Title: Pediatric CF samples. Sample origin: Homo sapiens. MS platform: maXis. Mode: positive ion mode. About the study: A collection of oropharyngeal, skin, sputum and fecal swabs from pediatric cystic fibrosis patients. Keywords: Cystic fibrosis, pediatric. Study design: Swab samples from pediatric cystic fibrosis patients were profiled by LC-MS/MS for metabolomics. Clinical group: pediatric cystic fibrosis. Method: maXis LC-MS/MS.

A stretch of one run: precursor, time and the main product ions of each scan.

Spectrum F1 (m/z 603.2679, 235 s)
pic 227.0562 intensité 90
pic 245.0668 intensité 264
pic 263.0776 intensité 778
pic 264.0810 intensité 78
pic 281.0861 intensité 93
pic 415.1617 intensité 999
pic 416.1639 intensité 205
pic 433.1722 intensité 98

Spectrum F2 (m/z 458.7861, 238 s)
pic 87.0374 intensité 137
pic 89.0551 intensité 276
pic 133.0820 intensité 999
pic 177.1073 intensité 387
pic 180.0997 intensité 112
pic 199.1216 intensité 115
pic 283.1660 intensité 124
pic 301.1550 intensité 167
pic 456.2323 intensité 118
pic 457.2307 intensité 181

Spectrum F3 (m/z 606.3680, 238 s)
pic 89.0571 intensité 238
pic 133.0818 intensité 999
pic 195.1183 intensité 268
pic 221.1358 intensité 278
pic 295.1462 intensité 216
pic 331.1727 intensité 190
pic 337.0991 intensité 626
pic 365.1330 intensité 975
pic 437.2343 intensité 176
pic 600.8312 intensité 189

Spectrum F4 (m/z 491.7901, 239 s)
pic 89.0547 intensité 342
pic 102.0636 intensité 104
pic 133.0814 intensité 999
pic 144.0744 intensité 90
pic 175.0931 intensité 120
pic 177.1080 intensité 733
pic 221.1354 intensité 285
pic 239.1464 intensité 71
pic 265.1640 intensité 130
pic 283.1728 intensité 217

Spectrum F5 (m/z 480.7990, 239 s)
pic 89.0550 intensité 507
pic 107.0457 intensité 305
pic 133.0636 intensité 151
pic 133.0824 intensité 999
pic 134.0858 intensité 119
pic 177.1083 intensité 560
pic 187.1093 intensité 197
pic 221.1356 intensité 178
pic 281.1514 intensité 130
pic 283.1752 intensité 150

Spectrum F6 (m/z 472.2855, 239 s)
pic 89.0536 intensité 519
pic 124.0781 intensité 214
pic 133.0816 intensité 999
pic 177.1079 intensité 703
pic 221.1354 intensité 384
pic 233.0744 intensité 397
pic 261.1071 intensité 850
pic 263.1244 intensité 511
pic 264.1235 intensité 229
pic 265.1377 intensité 298

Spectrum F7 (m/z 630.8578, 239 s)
pic 89.0548 intensité 890
pic 133.0806 intensité 999
pic 177.1080 intensité 830
pic 239.1456 intensité 560
pic 243.1194 intensité 411
pic 349.1824 intensité 520
pic 437.2323 intensité 647
pic 481.2555 intensité 405
pic 525.2905 intensité 516
pic 622.3406 intensité 598

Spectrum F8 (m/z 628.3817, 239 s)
pic 133.0814 intensité 999
pic 177.1084 intensité 875
pic 221.1339 intensité 454
pic 239.1480 intensité 378
pic 287.1482 intensité 595
pic 327.1997 intensité 441
pic 437.2291 intensité 520
pic 481.2638 intensité 462
pic 620.3658 intensité 429
pic 622.8597 intensité 415

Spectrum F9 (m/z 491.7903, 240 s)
pic 89.0550 intensité 294
pic 133.0823 intensité 999
pic 177.1101 intensité 520
pic 233.0730 intensité 249
pic 267.0509 intensité 281
pic 279.0670 intensité 862
pic 280.0723 intensité 242
pic 285.0615 intensité 266
pic 303.0281 intensité 374
pic 388.1092 intensité 366

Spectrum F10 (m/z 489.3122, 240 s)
pic 89.0553 intensité 163
pic 133.0822 intensité 446
pic 177.1105 intensité 157
pic 181.0459 intensité 136
pic 233.0750 intensité 264
pic 251.0711 intensité 175
pic 279.0693 intensité 999
pic 280.0703 intensité 153
pic 281.0687 intensité 116
pic 281.1354 intensité 125

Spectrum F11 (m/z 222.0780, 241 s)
pic 105.0290 intensité 771
pic 147.0468 intensité 99
pic 149.0550 intensité 149
pic 163.0226 intensité 101
pic 165.0517 intensité 73
pic 181.0314 intensité 259
pic 183.0327 intensité 80
pic 199.0409 intensité 999
pic 200.0426 intensité 226
pic 201.0401 intensité 211

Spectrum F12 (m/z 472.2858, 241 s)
pic 133.0803 intensité 167
pic 149.0550 intensité 317
pic 230.0678 intensité 144
pic 233.0741 intensité 569
pic 261.1073 intensité 999
pic 262.1082 intensité 204
pic 263.1215 intensité 517
pic 265.1361 intensité 153
pic 268.0914 intensité 145
pic 283.0236 intensité 231

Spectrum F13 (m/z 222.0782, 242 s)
pic 101.0202 intensité 59
pic 105.0290 intensité 512
pic 149.0550 intensité 112
pic 173.0160 intensité 67
pic 181.0324 intensité 161
pic 183.0302 intensité 60
pic 199.0416 intensité 999
pic 200.0442 intensité 348
pic 201.0402 intensité 195
pic 207.0460 intensité 90

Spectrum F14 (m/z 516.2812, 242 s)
pic 133.0825 intensité 72
pic 177.1083 intensité 57
pic 233.0741 intensité 40
pic 305.0972 intensité 24
pic 305.1349 intensité 85
pic 306.1382 intensité 25
pic 307.1498 intensité 32
pic 309.1974 intensité 22
pic 513.7787 intensité 30
pic 516.2809 intensité 999

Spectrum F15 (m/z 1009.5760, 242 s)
pic 131.0644 intensité 15
pic 133.0806 intensité 16
pic 177.1081 intensité 54
pic 267.1775 intensité 18
pic 420.2392 intensité 15
pic 683.0571 intensité 15
pic 1005.5872 intensité 25
pic 1005.6351 intensité 43
pic 1006.6274 intensité 25
pic 1009.5742 intensité 999

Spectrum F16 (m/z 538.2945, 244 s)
pic 89.0530 intensité 33
pic 133.0819 intensité 110
pic 177.1085 intensité 90
pic 188.1003 intensité 64
pic 221.1353 intensité 30
pic 283.1727 intensité 59
pic 331.0293 intensité 34
pic 349.0414 intensité 32
pic 535.7864 intensité 72
pic 538.2941 intensité 999

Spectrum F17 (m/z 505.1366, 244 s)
pic 178.9984 intensité 142
pic 197.0086 intensité 173
pic 215.0195 intensité 696
pic 233.0753 intensité 133
pic 249.0421 intensité 172
pic 267.0516 intensité 511
pic 285.0630 intensité 999
pic 295.0475 intensité 505
pic 295.1489 intensité 255
pic 313.0562 intensité 394

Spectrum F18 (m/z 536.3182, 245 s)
pic 89.0539 intensité 177
pic 133.0815 intensité 999
pic 134.0865 intensité 139
pic 144.0724 intensité 140
pic 166.0870 intensité 200
pic 177.1082 intensité 706
pic 221.1340 intensité 322
pic 232.1278 intensité 129
pic 233.0773 intensité 231
pic 283.1699 intensité 321

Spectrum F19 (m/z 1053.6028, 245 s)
pic 133.0804 intensité 167
pic 233.0732 intensité 95
pic 311.1977 intensité 105
pic 337.0934 intensité 83
pic 363.1150 intensité 70
pic 722.0733 intensité 72
pic 865.9968 intensité 73
pic 1049.6578 intensité 241
pic 1051.6559 intensité 72
pic 1053.6031 intensité 999

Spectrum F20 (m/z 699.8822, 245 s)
pic 133.0826 intensité 692
pic 177.1097 intensité 488
pic 393.2056 intensité 233
pic 437.2386 intensité 231
pic 481.2590 intensité 207
pic 688.3844 intensité 235
pic 696.3769 intensité 190
pic 696.8693 intensité 394
pic 697.3860 intensité 223
pic 699.8782 intensité 999

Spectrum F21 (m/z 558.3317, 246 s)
pic 89.0546 intensité 238
pic 133.0817 intensité 999
pic 144.0741 intensité 134
pic 166.0841 intensité 185
pic 177.1091 intensité 625
pic 178.1122 intensité 134
pic 188.1010 intensité 188
pic 221.1355 intensité 304
pic 283.1733 intensité 248
pic 337.1020 intensité 358

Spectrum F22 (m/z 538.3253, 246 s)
pic 89.0529 intensité 250
pic 102.0631 intensité 116
pic 124.0721 intensité 115
pic 131.0681 intensité 155
pic 133.0824 intensité 999
pic 134.0829 intensité 166
pic 177.1081 intensité 823
pic 221.1361 intensité 114
pic 283.1716 intensité 247
pic 337.0991 intensité 291

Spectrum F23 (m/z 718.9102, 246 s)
pic 89.0551 intensité 534
pic 133.0816 intensité 881
pic 177.1079 intensité 999
pic 239.1438 intensité 415
pic 243.1232 intensité 382
pic 283.1725 intensité 528
pic 375.1985 intensité 398
pic 393.2083 intensité 401
pic 710.3937 intensité 847
pic 710.9075 intensité 529

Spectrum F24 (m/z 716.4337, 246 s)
pic 89.0559 intensité 263
pic 133.0818 intensité 999
pic 177.1095 intensité 579
pic 239.1449 intensité 252
pic 283.1742 intensité 260
pic 327.1972 intensité 317
pic 375.2002 intensité 248
pic 481.2607 intensité 358
pic 707.9196 intensité 291
pic 710.3970 intensité 528

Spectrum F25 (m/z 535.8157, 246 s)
pic 89.0556 intensité 439
pic 133.0822 intensité 999
pic 175.0924 intensité 177
pic 177.1086 intensité 651
pic 221.1348 intensité 220
pic 233.0759 intensité 286
pic 324.1471 intensité 248
pic 325.1204 intensité 186
pic 325.1948 intensité 419
pic 429.1650 intensité 202

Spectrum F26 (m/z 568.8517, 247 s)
pic 89.0540 intensité 260
pic 131.0667 intensité 95
pic 133.0815 intensité 999
pic 134.0840 intensité 96
pic 175.0936 intensité 146
pic 177.1081 intensité 575
pic 221.1353 intensité 173
pic 283.1715 intensité 183
pic 309.1894 intensité 131
pic 567.2960 intensité 166

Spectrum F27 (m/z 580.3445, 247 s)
pic 89.0545 intensité 234
pic 133.0821 intensité 999
pic 144.0727 intensité 178
pic 166.0874 intensité 187
pic 177.1093 intensité 607
pic 188.1003 intensité 202
pic 221.1357 intensité 312
pic 283.1712 intensité 203
pic 309.1876 intensité 128
pic 337.1006 intensité 222

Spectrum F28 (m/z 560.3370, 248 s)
pic 89.0551 intensité 159
pic 102.0591 intensité 142
pic 131.0678 intensité 125
pic 133.0815 intensité 999
pic 177.1089 intensité 529
pic 221.1387 intensité 114
pic 283.1656 intensité 113
pic 337.1039 intensité 501
pic 349.1970 intensité 139
pic 351.1835 intensité 159

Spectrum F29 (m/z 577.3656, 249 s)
pic 89.0550 intensité 136
pic 133.0818 intensité 380
pic 177.1089 intensité 292
pic 221.1351 intensité 88
pic 233.0732 intensité 67
pic 263.0859 intensité 78
pic 283.1740 intensité 73
pic 337.1025 intensité 306
pic 365.1339 intensité 999
pic 366.1381 intensité 214

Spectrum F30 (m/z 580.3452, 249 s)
pic 89.0536 intensité 214
pic 133.0816 intensité 999
pic 177.1081 intensité 692
pic 221.1372 intensité 328
pic 263.0887 intensité 187
pic 265.1365 intensité 158
pic 267.1531 intensité 217
pic 283.1718 intensité 335
pic 337.1011 intensité 647
pic 338.1079 intensité 182

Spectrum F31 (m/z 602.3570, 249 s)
pic 89.0557 intensité 192
pic 133.0818 intensité 999
pic 144.0730 intensité 168
pic 166.0864 intensité 160
pic 177.1092 intensité 674
pic 188.1001 intensité 196
pic 221.1359 intensité 216
pic 265.1640 intensité 116
pic 283.1743 intensité 267
pic 365.1341 intensité 160

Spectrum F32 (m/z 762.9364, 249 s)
pic 133.0816 intensité 999
pic 177.1080 intensité 778
pic 243.1209 intensité 376
pic 283.1718 intensité 428
pic 375.1986 intensité 443
pic 419.2317 intensité 385
pic 743.9342 intensité 377
pic 754.4262 intensité 707
pic 754.9286 intensité 388
pic 762.9304 intensité 769

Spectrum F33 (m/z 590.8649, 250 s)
pic 89.0554 intensité 223
pic 133.0827 intensité 805
pic 177.1102 intensité 547
pic 221.1349 intensité 197
pic 277.1025 intensité 999
pic 277.1350 intensité 194
pic 279.1511 intensité 154
pic 337.1019 intensité 328
pic 365.1293 intensité 529
pic 589.3108 intensité 179

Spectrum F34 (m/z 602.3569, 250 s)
pic 89.0549 intensité 134
pic 133.0828 intensité 999
pic 144.0756 intensité 105
pic 166.0886 intensité 167
pic 175.0938 intensité 149
pic 177.1097 intensité 665
pic 221.1351 intensité 277
pic 265.1607 intensité 156
pic 283.1734 intensité 233
pic 365.1336 intensité 360

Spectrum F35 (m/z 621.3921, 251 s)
pic 89.0556 intensité 224
pic 133.0812 intensité 999
pic 166.0858 intensité 187
pic 177.1087 intensité 833
pic 188.0973 intensité 215
pic 221.1373 intensité 348
pic 277.1033 intensité 806
pic 278.1076 intensité 156
pic 283.1725 intensité 147
pic 365.1328 intensité 146

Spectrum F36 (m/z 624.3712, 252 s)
pic 89.0556 intensité 110
pic 133.0817 intensité 999
pic 134.0852 intensité 106
pic 166.0863 intensité 152
pic 177.1093 intensité 608
pic 210.1127 intensité 120
pic 221.1346 intensité 172
pic 283.1715 intensité 210
pic 615.3568 intensité 129
pic 624.3698 intensité 100

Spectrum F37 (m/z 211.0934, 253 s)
pic 77.0345 intensité 201
pic 105.0285 intensité 999
pic 105.0638 intensité 46
pic 106.0327 intensité 157
pic 128.0580 intensité 49
pic 149.0547 intensité 141
pic 209.0627 intensité 102

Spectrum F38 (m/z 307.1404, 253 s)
pic 155.0343 intensité 84
pic 173.0442 intensité 147
pic 191.0561 intensité 531
pic 209.0663 intensité 999
pic 210.0712 intensité 111
pic 211.0576 intensité 43
pic 227.0785 intensité 91

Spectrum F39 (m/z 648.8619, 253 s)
pic 133.0824 intensité 51
pic 177.1089 intensité 62
pic 337.1021 intensité 999
pic 338.1060 intensité 92
pic 648.8613 intensité 187

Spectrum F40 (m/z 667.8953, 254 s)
pic 89.0548 intensité 330
pic 133.0815 intensité 999
pic 144.0739 intensité 171
pic 166.0864 intensité 217
pic 177.1089 intensité 634
pic 188.0989 intensité 206
pic 210.1118 intensité 212
pic 221.1357 intensité 331
pic 283.1734 intensité 249
pic 667.8922 intensité 201

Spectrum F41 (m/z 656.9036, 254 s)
pic 89.0556 intensité 249
pic 133.0820 intensité 999
pic 177.1080 intensité 482
pic 188.1044 intensité 143
pic 221.1327 intensité 138
pic 265.1628 intensité 143
pic 283.1766 intensité 151
pic 327.2023 intensité 133
pic 337.1039 intensité 293
pic 338.1036 intensité 185

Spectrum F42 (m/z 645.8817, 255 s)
pic 89.0539 intensité 159
pic 131.0669 intensité 263
pic 133.0811 intensité 999
pic 149.0569 intensité 901
pic 177.1089 intensité 352
pic 221.1367 intensité 167
pic 337.1024 intensité 440
pic 353.2150 intensité 175
pic 365.1407 intensité 191
pic 643.2220 intensité 147

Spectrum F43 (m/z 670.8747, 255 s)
pic 133.0825 intensité 616
pic 166.0859 intensité 303
pic 177.1080 intensité 476
pic 210.1133 intensité 359
pic 221.1359 intensité 177
pic 283.1731 intensité 284
pic 667.8945 intensité 255
pic 668.3928 intensité 215
pic 668.8933 intensité 189
pic 670.8738 intensité 999

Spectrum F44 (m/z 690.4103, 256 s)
pic 89.0552 intensité 157
pic 133.0824 intensité 999
pic 166.0876 intensité 185
pic 177.1083 intensité 691
pic 188.0995 intensité 265
pic 221.1352 intensité 314
pic 283.1701 intensité 165
pic 309.1883 intensité 147
pic 681.3886 intensité 140
pic 690.4059 intensité 239

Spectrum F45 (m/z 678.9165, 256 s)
pic 133.0821 intensité 115
pic 177.1087 intensité 72
pic 337.1022 intensité 555
pic 338.1068 intensité 74
pic 365.1333 intensité 999
pic 366.1368 intensité 221

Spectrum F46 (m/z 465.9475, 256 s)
pic 89.0558 intensité 293
pic 133.0816 intensité 583
pic 177.1091 intensité 380
pic 178.1063 intensité 132
pic 188.0976 intensité 184
pic 283.1702 intensité 184
pic 285.0698 intensité 107
pic 344.1706 intensité 999
pic 371.2310 intensité 98
pic 464.2528 intensité 136

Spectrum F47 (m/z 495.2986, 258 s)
pic 89.0541 intensité 372
pic 124.0785 intensité 230
pic 133.0820 intensité 999
pic 177.1080 intensité 728
pic 188.0968 intensité 285
pic 221.1356 intensité 319
pic 233.0731 intensité 226
pic 283.1719 intensité 341
pic 337.1010 intensité 218
pic 481.2633 intensité 194

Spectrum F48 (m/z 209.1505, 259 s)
pic 77.0346 intensité 55
pic 91.0496 intensité 106
pic 99.0343 intensité 53
pic 105.0296 intensité 999
pic 105.0637 intensité 75
pic 109.0644 intensité 86
pic 121.0611 intensité 100
pic 134.0323 intensité 53
pic 149.0563 intensité 155
pic 191.0614 intensité 81

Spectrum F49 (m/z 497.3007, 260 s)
pic 89.0558 intensité 137
pic 133.0827 intensité 399
pic 134.0848 intensité 53
pic 177.1077 intensité 108
pic 231.0632 intensité 74
pic 283.1739 intensité 94
pic 289.1017 intensité 999
pic 290.1043 intensité 87
pic 331.1813 intensité 61
pic 337.1022 intensité 103

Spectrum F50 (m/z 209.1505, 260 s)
pic 77.0340 intensité 101
pic 91.0500 intensité 98
pic 105.0293 intensité 999
pic 105.0635 intensité 93
pic 106.0349 intensité 110
pic 108.0174 intensité 46
pic 109.0615 intensité 68
pic 149.0190 intensité 61
pic 149.0574 intensité 88
pic 192.0670 intensité 52

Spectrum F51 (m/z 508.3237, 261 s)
pic 89.0543 intensité 268
pic 124.0753 intensité 403
pic 133.0819 intensité 999
pic 144.0727 intensité 142
pic 146.0869 intensité 178
pic 149.0569 intensité 295
pic 177.1110 intensité 489
pic 283.1693 intensité 187
pic 337.1020 intensité 178
pic 355.0993 intensité 230

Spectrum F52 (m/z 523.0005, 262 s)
pic 89.0546 intensité 564
pic 102.0640 intensité 220
pic 131.0684 intensité 167
pic 133.0820 intensité 999
pic 142.0863 intensité 169
pic 177.1096 intensité 505
pic 221.1350 intensité 411
pic 283.1691 intensité 216
pic 337.0999 intensité 524
pic 521.2662 intensité 185

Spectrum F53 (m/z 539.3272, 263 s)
pic 89.0554 intensité 283
pic 133.0820 intensité 970
pic 166.0867 intensité 155
pic 177.1093 intensité 999
pic 188.1034 intensité 157
pic 265.1598 intensité 300
pic 283.1702 intensité 298
pic 309.1845 intensité 205
pic 337.1011 intensité 171
pic 537.3350 intensité 164

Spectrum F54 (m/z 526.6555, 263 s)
pic 89.0537 intensité 411
pic 117.0877 intensité 125
pic 133.0826 intensité 999
pic 155.0799 intensité 111
pic 177.1092 intensité 635
pic 178.1111 intensité 118
pic 221.1369 intensité 198
pic 337.0957 intensité 151
pic 387.0082 intensité 107
pic 481.2654 intensité 151

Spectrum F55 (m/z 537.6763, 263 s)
pic 87.0396 intensité 185
pic 89.0556 intensité 425
pic 133.0810 intensité 999
pic 177.1089 intensité 533
pic 221.1324 intensité 193
pic 283.1712 intensité 183
pic 297.1198 intensité 108
pic 325.1951 intensité 185
pic 337.1042 intensité 361
pic 535.3731 intensité 116

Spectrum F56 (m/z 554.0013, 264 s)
pic 89.0552 intensité 257
pic 133.0827 intensité 999
pic 144.0733 intensité 206
pic 177.1089 intensité 691
pic 188.1005 intensité 128
pic 221.1330 intensité 356
pic 239.1448 intensité 142
pic 283.1714 intensité 419
pic 337.1026 intensité 174
pic 551.3030 intensité 135

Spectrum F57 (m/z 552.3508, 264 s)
pic 113.0592 intensité 108
pic 133.0815 intensité 999
pic 166.0852 intensité 167
pic 177.1084 intensité 496
pic 178.1165 intensité 142
pic 221.1348 intensité 288
pic 283.1718 intensité 235
pic 337.1006 intensité 139
pic 338.1038 intensité 280
pic 339.1121 intensité 260

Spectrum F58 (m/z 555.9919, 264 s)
pic 80.0496 intensité 145
pic 87.0417 intensité 176
pic 89.0546 intensité 720
pic 133.0811 intensité 999
pic 177.1092 intensité 750
pic 188.0982 intensité 180
pic 221.1358 intensité 199
pic 233.0753 intensité 223
pic 239.1432 intensité 158
pic 283.1752 intensité 279

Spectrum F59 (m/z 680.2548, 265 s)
pic 337.1026 intensité 386
pic 338.1044 intensité 103
pic 365.1342 intensité 999
pic 366.1366 intensité 198
pic 367.1394 intensité 41

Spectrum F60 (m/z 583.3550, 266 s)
pic 133.0819 intensité 686
pic 134.0852 intensité 245
pic 166.0874 intensité 214
pic 177.1090 intensité 999
pic 188.0994 intensité 374
pic 221.1302 intensité 205
pic 267.1562 intensité 689
pic 276.1552 intensité 188
pic 337.0990 intensité 282
pic 397.2406 intensité 187

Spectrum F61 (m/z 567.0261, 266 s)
pic 89.0545 intensité 208
pic 133.0816 intensité 999
pic 144.0768 intensité 208
pic 177.1100 intensité 855
pic 184.0748 intensité 188
pic 283.1694 intensité 216
pic 337.1029 intensité 664
pic 338.1115 intensité 145
pic 393.2070 intensité 126
pic 565.3733 intensité 190

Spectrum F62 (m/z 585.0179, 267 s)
pic 89.0550 intensité 215
pic 133.0822 intensité 657
pic 177.1107 intensité 596
pic 221.1326 intensité 190
pic 283.1725 intensité 189
pic 337.1080 intensité 156
pic 338.1128 intensité 118
pic 343.1609 intensité 999
pic 375.1804 intensité 118
pic 464.2214 intensité 113

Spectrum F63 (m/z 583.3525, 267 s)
pic 89.0582 intensité 152
pic 133.0842 intensité 999
pic 175.0928 intensité 227
pic 177.1066 intensité 612
pic 267.1555 intensité 500
pic 283.1717 intensité 210
pic 337.1019 intensité 376
pic 338.1052 intensité 224
pic 393.2086 intensité 176
pic 525.2841 intensité 130

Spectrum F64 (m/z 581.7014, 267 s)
pic 89.0499 intensité 123
pic 133.0830 intensité 542
pic 144.0734 intensité 162
pic 177.1078 intensité 541
pic 221.1416 intensité 141
pic 267.1532 intensité 999
pic 337.1030 intensité 666
pic 338.1064 intensité 263
pic 420.1719 intensité 124
pic 579.3483 intensité 200

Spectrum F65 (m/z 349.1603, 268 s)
pic 136.1228 intensité 203
pic 155.0912 intensité 172
pic 157.0956 intensité 229
pic 207.0725 intensité 184
pic 210.0880 intensité 202
pic 212.0938 intensité 236
pic 227.1113 intensité 393
pic 241.0931 intensité 398
pic 255.1086 intensité 496
pic 349.1577 intensité 999

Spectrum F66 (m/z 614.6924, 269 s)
pic 89.0561 intensité 195
pic 133.0822 intensité 999
pic 146.0916 intensité 218
pic 177.1096 intensité 904
pic 221.1347 intensité 378
pic 283.1776 intensité 194
pic 284.1783 intensité 180
pic 365.1526 intensité 253
pic 611.2769 intensité 217
pic 612.2867 intensité 556

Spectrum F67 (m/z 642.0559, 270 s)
pic 89.0566 intensité 360
pic 133.0820 intensité 999
pic 149.0560 intensité 113
pic 177.1081 intensité 554
pic 188.0988 intensité 193
pic 219.1107 intensité 193
pic 221.1367 intensité 390
pic 283.1716 intensité 244
pic 337.1044 intensité 148
pic 397.2378 intensité 132

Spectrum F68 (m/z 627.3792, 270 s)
pic 89.0562 intensité 311
pic 133.0822 intensité 999
pic 177.1095 intensité 604
pic 188.1009 intensité 180
pic 221.1309 intensité 174
pic 283.1641 intensité 225
pic 311.1453 intensité 183
pic 337.1036 intensité 169
pic 365.1373 intensité 160
pic 579.3051 intensité 167

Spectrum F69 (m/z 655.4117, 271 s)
pic 89.0533 intensité 139
pic 102.0587 intensité 69
pic 133.0822 intensité 520
pic 168.1049 intensité 104
pic 177.1095 intensité 369
pic 221.1368 intensité 169
pic 337.1017 intensité 999
pic 338.1067 intensité 938
pic 339.1074 intensité 145
pic 557.2177 intensité 82

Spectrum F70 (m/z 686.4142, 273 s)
pic 89.0559 intensité 189
pic 133.0806 intensité 704
pic 134.0868 intensité 256
pic 177.1093 intensité 999
pic 199.1211 intensité 153
pic 221.1372 intensité 164
pic 233.0789 intensité 187
pic 283.1747 intensité 266
pic 309.1871 intensité 218
pic 328.1958 intensité 170

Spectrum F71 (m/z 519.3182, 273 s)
pic 89.0561 intensité 313
pic 102.0620 intensité 142
pic 133.0823 intensité 999
pic 144.0712 intensité 249
pic 177.1086 intensité 997
pic 221.1310 intensité 140
pic 281.1336 intensité 139
pic 283.1730 intensité 234
pic 307.1454 intensité 247
pic 309.1854 intensité 122

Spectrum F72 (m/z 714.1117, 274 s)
pic 89.0553 intensité 376
pic 117.0882 intensité 130
pic 133.0816 intensité 598
pic 134.0875 intensité 131
pic 155.0923 intensité 218
pic 177.1089 intensité 999
pic 188.0997 intensité 246
pic 221.1336 intensité 404
pic 337.1028 intensité 353
pic 397.2327 intensité 183

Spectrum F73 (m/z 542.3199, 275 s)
pic 102.0654 intensité 153
pic 133.0817 intensité 999
pic 146.0893 intensité 178
pic 177.1085 intensité 578
pic 199.1201 intensité 111
pic 221.1344 intensité 255
pic 283.1704 intensité 148
pic 335.1747 intensité 166
pic 337.0995 intensité 124
pic 525.2799 intensité 131

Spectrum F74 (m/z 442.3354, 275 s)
pic 105.0305 intensité 119
pic 117.0844 intensité 104
pic 149.0577 intensité 70
pic 217.0778 intensité 62
pic 233.0756 intensité 999
pic 234.0745 intensité 128
pic 238.1476 intensité 63
pic 265.0888 intensité 153
pic 267.1525 intensité 64
pic 399.2163 intensité 74

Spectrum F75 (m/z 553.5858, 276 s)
pic 89.0540 intensité 201
pic 124.0753 intensité 125
pic 133.0816 intensité 999
pic 168.1027 intensité 123
pic 177.1078 intensité 964
pic 188.1008 intensité 125
pic 221.1341 intensité 129
pic 283.1713 intensité 133
pic 309.1995 intensité 130
pic 337.1014 intensité 205

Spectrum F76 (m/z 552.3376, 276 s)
pic 89.0566 intensité 278
pic 117.0884 intensité 180
pic 133.0820 intensité 999
pic 146.0896 intensité 141
pic 175.0872 intensité 132
pic 177.1083 intensité 726
pic 178.1121 intensité 176
pic 221.1342 intensité 260
pic 337.1027 intensité 204
pic 338.1099 intensité 129

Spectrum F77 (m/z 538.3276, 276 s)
pic 133.0808 intensité 712
pic 144.0714 intensité 334
pic 148.0575 intensité 305
pic 177.1077 intensité 483
pic 221.1390 intensité 479
pic 319.2356 intensité 406
pic 337.1011 intensité 448
pic 337.2511 intensité 685
pic 484.2999 intensité 999
pic 519.3750 intensité 403

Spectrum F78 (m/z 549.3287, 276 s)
pic 133.0813 intensité 166
pic 177.1099 intensité 84
pic 233.0764 intensité 63
pic 337.1016 intensité 999
pic 338.1059 intensité 193
pic 339.1061 intensité 46

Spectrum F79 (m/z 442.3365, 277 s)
pic 107.0810 intensité 81
pic 125.0557 intensité 98
pic 149.0552 intensité 153
pic 180.9897 intensité 65
pic 201.1273 intensité 72
pic 233.0767 intensité 999
pic 234.0820 intensité 256
pic 247.0826 intensité 112
pic 303.1006 intensité 63
pic 437.6955 intensité 60

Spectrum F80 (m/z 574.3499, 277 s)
pic 89.0530 intensité 85
pic 133.0814 intensité 355
pic 177.1085 intensité 375
pic 221.1345 intensité 163
pic 261.1055 intensité 102
pic 283.1706 intensité 69
pic 337.1017 intensité 405
pic 338.1079 intensité 99
pic 365.1343 intensité 999
pic 366.1363 intensité 204

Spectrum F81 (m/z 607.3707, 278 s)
pic 89.0536 intensité 194
pic 131.0667 intensité 160
pic 133.0817 intensité 973
pic 166.0871 intensité 161
pic 177.1079 intensité 999
pic 188.1021 intensité 182
pic 199.1228 intensité 163
pic 221.1363 intensité 356
pic 337.0981 intensité 245
pic 365.1329 intensité 220

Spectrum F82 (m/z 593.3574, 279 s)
pic 89.0531 intensité 71
pic 133.0811 intensité 301
pic 177.1085 intensité 146
pic 221.1347 intensité 80
pic 251.1560 intensité 50
pic 277.1757 intensité 151
pic 337.0999 intensité 117
pic 365.1326 intensité 999
pic 365.1782 intensité 52
pic 366.1394 intensité 159

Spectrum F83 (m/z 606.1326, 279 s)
pic 89.0550 intensité 302
pic 131.0661 intensité 167
pic 133.0819 intensité 999
pic 177.1085 intensité 714
pic 221.1361 intensité 260
pic 265.1694 intensité 126
pic 283.1721 intensité 145
pic 337.1015 intensité 197
pic 365.1349 intensité 212
pic 366.1389 intensité 129

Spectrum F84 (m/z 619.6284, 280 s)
pic 89.0555 intensité 578
pic 133.0825 intensité 999
pic 146.0905 intensité 150
pic 177.1101 intensité 831
pic 199.1231 intensité 196
pic 221.1343 intensité 278
pic 265.1613 intensité 300
pic 283.1715 intensité 159
pic 337.1023 intensité 583
pic 365.1304 intensité 141

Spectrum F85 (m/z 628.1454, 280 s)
pic 89.0542 intensité 169
pic 133.0829 intensité 999
pic 134.0869 intensité 98
pic 155.0964 intensité 133
pic 166.0852 intensité 124
pic 177.1091 intensité 699
pic 221.1380 intensité 283
pic 239.1447 intensité 103
pic 283.1709 intensité 106
pic 337.1013 intensité 117

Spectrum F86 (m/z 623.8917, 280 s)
pic 89.0546 intensité 224
pic 133.0821 intensité 999
pic 146.0889 intensité 136
pic 175.0927 intensité 160
pic 177.1084 intensité 743
pic 239.1411 intensité 132
pic 265.1600 intensité 227
pic 283.1716 intensité 186
pic 337.1042 intensité 292
pic 365.1325 intensité 135

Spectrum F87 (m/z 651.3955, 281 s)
pic 89.0551 intensité 69
pic 133.0815 intensité 172
pic 177.1074 intensité 135
pic 221.1342 intensité 55
pic 327.2011 intensité 43
pic 337.1019 intensité 999
pic 338.1049 intensité 173

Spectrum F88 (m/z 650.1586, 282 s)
pic 89.0565 intensité 46
pic 133.0819 intensité 180
pic 177.1094 intensité 171
pic 337.1015 intensité 999
pic 338.1060 intensité 171
pic 411.1598 intensité 57

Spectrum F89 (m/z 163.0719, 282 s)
pic 77.0320 intensité 352
pic 77.0486 intensité 143
pic 95.0468 intensité 84
pic 105.0284 intensité 999
pic 106.0300 intensité 197
pic 121.0785 intensité 53
pic 134.0917 intensité 62

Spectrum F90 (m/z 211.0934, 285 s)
pic 77.0360 intensité 101
pic 77.0723 intensité 54
pic 79.0530 intensité 49
pic 93.0641 intensité 51
pic 105.0285 intensité 999
pic 105.0627 intensité 161
pic 106.0296 intensité 86
pic 128.0469 intensité 49
pic 149.0521 intensité 48
pic 151.0616 intensité 53

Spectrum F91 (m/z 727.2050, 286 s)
pic 89.0557 intensité 219
pic 133.0832 intensité 999
pic 144.0713 intensité 245
pic 163.0726 intensité 343
pic 166.0859 intensité 207
pic 177.1085 intensité 947
pic 221.1344 intensité 521
pic 239.1308 intensité 240
pic 265.1631 intensité 186
pic 493.2065 intensité 200

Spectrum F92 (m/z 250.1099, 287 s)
pic 105.0298 intensité 787
pic 135.0460 intensité 254
pic 163.0723 intensité 166
pic 182.0450 intensité 406
pic 199.0418 intensité 999
pic 200.0448 intensité 193
pic 221.0634 intensité 389
pic 239.0728 intensité 791
pic 240.0749 intensité 289
pic 241.0712 intensité 217

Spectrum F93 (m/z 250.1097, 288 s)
pic 105.0284 intensité 478
pic 135.0466 intensité 113
pic 163.0734 intensité 82
pic 181.0320 intensité 230
pic 199.0419 intensité 999
pic 200.0439 intensité 175
pic 201.0400 intensité 110
pic 221.0643 intensité 336
pic 239.0719 intensité 613
pic 241.0691 intensité 93

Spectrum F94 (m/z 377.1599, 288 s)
pic 105.0292 intensité 223
pic 160.9881 intensité 55
pic 191.0545 intensité 56
pic 197.0082 intensité 55
pic 209.0660 intensité 51
pic 215.0182 intensité 197
pic 258.0984 intensité 999
pic 277.0745 intensité 50
pic 295.0820 intensité 166
pic 313.0927 intensité 235

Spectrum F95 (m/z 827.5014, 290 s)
pic 89.0539 intensité 352
pic 117.0876 intensité 238
pic 133.0824 intensité 999
pic 177.1079 intensité 664
pic 199.1299 intensité 186
pic 221.1336 intensité 481
pic 265.1609 intensité 303
pic 283.1738 intensité 210
pic 309.1897 intensité 221
pic 353.2159 intensité 196

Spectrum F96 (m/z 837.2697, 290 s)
pic 87.0368 intensité 206
pic 89.0572 intensité 350
pic 133.0818 intensité 999
pic 177.1095 intensité 860
pic 188.1015 intensité 205
pic 199.1206 intensité 213
pic 221.1362 intensité 325
pic 243.1466 intensité 249
pic 265.1629 intensité 368
pic 431.2755 intensité 443

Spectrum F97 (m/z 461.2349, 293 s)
pic 197.0786 intensité 62
pic 258.0978 intensité 999
pic 259.1033 intensité 57
pic 261.1071 intensité 77
pic 277.0723 intensité 51
pic 313.0995 intensité 41
pic 399.1097 intensité 152
pic 400.1068 intensité 59
pic 417.1216 intensité 134
pic 418.1161 intensité 45

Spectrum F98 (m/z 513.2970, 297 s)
pic 85.0234 intensité 202
pic 130.0835 intensité 205
pic 133.0811 intensité 200
pic 144.0965 intensité 216
pic 177.1101 intensité 113
pic 183.0630 intensité 168
pic 189.1592 intensité 129
pic 261.1075 intensité 206
pic 333.2032 intensité 256
pic 513.2964 intensité 999

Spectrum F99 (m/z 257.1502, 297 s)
pic 85.0229 intensité 74
pic 105.0288 intensité 999
pic 105.0635 intensité 99
pic 106.0325 intensité 122
pic 123.0395 intensité 61
pic 144.0969 intensité 145
pic 162.1096 intensité 184
pic 163.0710 intensité 315
pic 164.0757 intensité 82
pic 215.0170 intensité 111

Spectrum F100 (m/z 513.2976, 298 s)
pic 85.0244 intensité 208
pic 89.0550 intensité 244
pic 124.0757 intensité 167
pic 130.0809 intensité 179
pic 133.0818 intensité 373
pic 183.0601 intensité 347
pic 274.1080 intensité 175
pic 283.1770 intensité 188
pic 333.1972 intensité 229
pic 513.2955 intensité 999
